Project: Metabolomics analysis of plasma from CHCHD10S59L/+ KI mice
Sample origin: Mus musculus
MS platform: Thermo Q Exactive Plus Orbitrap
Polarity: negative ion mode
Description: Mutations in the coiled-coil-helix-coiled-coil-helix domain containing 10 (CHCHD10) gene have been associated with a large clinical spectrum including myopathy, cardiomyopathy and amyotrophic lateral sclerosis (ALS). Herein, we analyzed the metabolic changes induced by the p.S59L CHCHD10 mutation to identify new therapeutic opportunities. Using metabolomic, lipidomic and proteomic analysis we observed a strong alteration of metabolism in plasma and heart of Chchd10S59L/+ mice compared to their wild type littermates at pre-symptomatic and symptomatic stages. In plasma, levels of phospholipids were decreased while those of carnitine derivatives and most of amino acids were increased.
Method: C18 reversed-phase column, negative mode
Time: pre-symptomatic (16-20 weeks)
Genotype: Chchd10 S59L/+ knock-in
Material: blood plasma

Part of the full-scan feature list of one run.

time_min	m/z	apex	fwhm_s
13.98	309.205	1.7e5	2
13.98	446.907	1.2e6	8
13.98	100.925	1.1e6	4
13.98	514.894	9.5e5	7
13.98	520.911	8.2e5	5
13.98	582.882	7.2e5	6
13.98	241.217	7.1e5	2
13.98	110.975	5.5e5	2
13.98	535.386	4.8e5	3
13.98	97.930	4.4e5	4
13.98	650.869	4.2e5	6
13.98	301.218	4.1e5	2
13.98	718.857	2.6e5	4
13.98	417.341	2.6e5	3
13.98	380.190	2.4e5	2
13.98	644.852	2.2e5	3
13.98	171.946	2.1e5	3
13.98	365.247	2.0e5	2
13.98	327.127	2.0e5	3
13.98	379.922	1.9e5	3
13.98	225.124	1.8e5	3
13.98	323.190	1.7e5	8
13.98	385.315	1.7e5	2
13.99	132.941	9.5e5	3
13.99	391.289	7.1e5	7
13.99	256.156	6.7e5	3
13.99	224.129	6.2e5	3
13.99	226.966	5.7e5	24
13.99	133.923	4.9e5	3
13.99	61.987	4.7e5	3
13.99	304.914	4.6e5	24
13.99	375.276	3.2e5	2
13.99	328.904	3.2e5	9
13.99	440.889	3.2e5	9
13.99	576.865	3.1e5	4
13.99	339.148	3.0e5	1
13.99	656.886	2.8e5	6
13.99	307.159	2.6e5	3
13.99	372.902	2.5e5	17
13.99	549.402	2.4e5	4
13.99	146.997	2.2e5	6
13.99	401.310	2.1e5	3
13.99	351.149	2.0e5	2
13.99	433.336	1.9e5	4
13.99	786.844	1.8e5	5
13.99	149.026	1.8e5	1
13.99	100.932	5.5e5	4
13.99	145.923	4.5e5	6
13.99	294.954	3.7e5	17
13.99	142.928	1.9e5	5
13.99	114.989	1.8e5	5
14.00	101.023	2.1e5	13
14.00	327.164	2.8e5	9
14.00	84.989	2.6e5	81
14.00	733.411	1.8e5	5
14.01	134.894	5.3e5	5
14.01	489.362	3.7e5	7
14.01	571.343	2.7e5	2
14.01	690.322	1.8e5	2
14.01	398.887	1.8e5	5
14.01	136.891	1.7e5	6
14.02	555.351	5.1e5	7
14.02	149.027	1.7e5	2
14.03	485.397	3.5e5	3
14.03	690.400	3.1e5	5
14.03	299.260	2.9e5	4
14.03	417.263	2.9e5	3
14.03	443.302	1.9e5	2
14.03	732.409	4.7e5	4
14.03	645.247	1.8e5	3
14.03	854.223	1.7e5	6
14.04	517.283	3.9e5	8
14.05	644.243	4.3e5	7
14.05	780.219	2.0e5	6
14.06	718.248	7.8e5	7
14.06	271.228	4.9e5	21
14.06	786.236	3.8e5	8
14.06	712.231	3.0e5	7
14.06	622.334	2.8e5	7
14.06	184.915	3.4e5	40
14.07	241.217	2.4e5	3
14.07	97.930	2.1e5	5
14.08	341.143	6.7e5	3
14.08	285.208	5.1e5	3
14.08	370.146	2.9e5	3
14.08	371.176	2.0e5	3
14.08	309.205	1.9e5	3
14.11	313.239	4.1e5	3
14.11	299.223	3.4e5	2
14.11	463.209	7.4e5	3
14.11	694.431	3.9e5	6
14.11	592.363	2.5e5	10
14.11	457.318	2.1e5	3
14.11	727.461	4.0e5	6
14.11	531.196	3.5e5	3
14.12	457.192	2.4e5	2
14.12	525.179	1.7e5	3
14.12	464.212	1.7e5	3
14.13	455.302	3.7e5	2
14.13	115.907	3.2e5	2
14.13	726.458	9.9e5	6
14.14	794.446	1.9e5	5
14.15	439.209	6.3e5	2
14.15	403.159	4.7e5	2
14.15	480.310	3.7e5	3
14.15	433.191	3.0e5	3
14.15	507.196	2.8e5	2
14.15	569.167	1.8e5	2
14.15	571.290	9.5e5	25
14.15	501.179	2.2e5	2
14.16	401.291	2.5e5	3
14.16	299.260	5.5e5	3
14.16	690.436	1.9e5	7
14.17	419.317	6.9e5	3
14.17	487.305	1.8e5	2
14.18	704.416	3.3e5	7
14.18	408.162	2.6e5	5
14.18	409.191	9.8e5	3
14.18	483.196	6.7e5	3
14.18	427.164	3.0e5	3
14.18	325.239	2.1e5	3
14.18	649.443	2.1e5	2
14.18	681.142	1.8e5	4
14.19	477.179	5.9e5	3
14.19	526.352	5.8e5	12
14.19	551.183	4.2e5	3
14.19	613.154	3.4e5	3
14.19	466.167	2.4e5	3
14.19	619.171	2.2e5	3
14.19	424.157	1.8e5	2
14.19	545.166	4.3e5	3
14.19	115.932	3.5e5	2
14.19	469.318	2.8e5	2
14.20	146.960	4.4e5	13
14.20	511.412	1.0e6	3
14.22	802.562	2.0e5	26
14.22	469.402	1.7e5	3
14.22	114.933	7.3e5	10
14.22	354.302	3.6e5	2
14.22	572.293	2.9e5	19
14.23	100.932	2.6e5	22
14.23	831.597	1.7e5	25
14.24	342.873	1.7e5	9
14.24	440.890	3.1e5	11
14.25	104.953	1.8e5	36
14.25	433.333	8.5e5	3
14.27	508.877	2.3e5	13
14.27	501.321	1.9e5	3
14.27	491.323	4.9e5	3
14.27	576.864	2.1e5	8
14.28	327.255	2.2e5	3
14.28	473.307	1.9e5	3
14.29	114.933	7.5e5	2
14.29	698.426	3.6e5	5
14.30	146.960	4.6e5	29
14.30	97.930	2.2e5	10
14.30	509.397	1.8e5	3
14.31	552.368	3.4e5	9
14.31	352.286	2.8e5	3
14.31	636.389	7.5e5	6
14.31	114.933	6.9e5	3
14.31	847.547	2.4e5	3
14.31	114.989	1.9e5	19
14.32	275.169	2.5e5	41
14.33	341.307	2.5e5	3
14.33	449.151	2.2e5	7
14.33	331.123	1.8e5	13
14.35	329.249	4.5e5	3
14.35	421.297	2.6e5	3
14.35	217.952	1.8e5	14
14.35	173.925	4.7e5	11
14.36	313.239	1.8e5	4
14.36	299.223	2.0e5	6
14.37	368.318	2.7e5	5
14.37	772.326	8.1e5	6
14.37	508.340	7.7e5	6
14.37	698.321	5.5e5	6
14.37	558.334	5.3e5	7
14.37	256.156	4.2e5	12
14.37	224.129	3.8e5	12
14.37	766.309	3.3e5	6
14.37	626.322	2.2e5	6
14.37	850.547	2.2e5	7
14.37	722.463	2.2e5	5
14.38	395.278	6.4e5	3
14.38	834.296	2.4e5	6
14.38	463.266	1.8e5	2
14.38	655.312	2.0e5	7
14.38	360.194	1.9e5	2
14.39	640.293	4.1e5	9
14.39	840.314	3.8e5	6
14.39	622.373	2.7e5	10
14.39	706.344	1.7e5	7
14.40	377.273	4.6e5	48
14.40	638.357	4.1e5	9
14.40	560.331	1.9e5	7
14.43	114.989	2.3e5	10
14.43	101.023	2.0e5	32
14.43	401.310	2.0e5	17
14.44	459.196	8.4e5	3
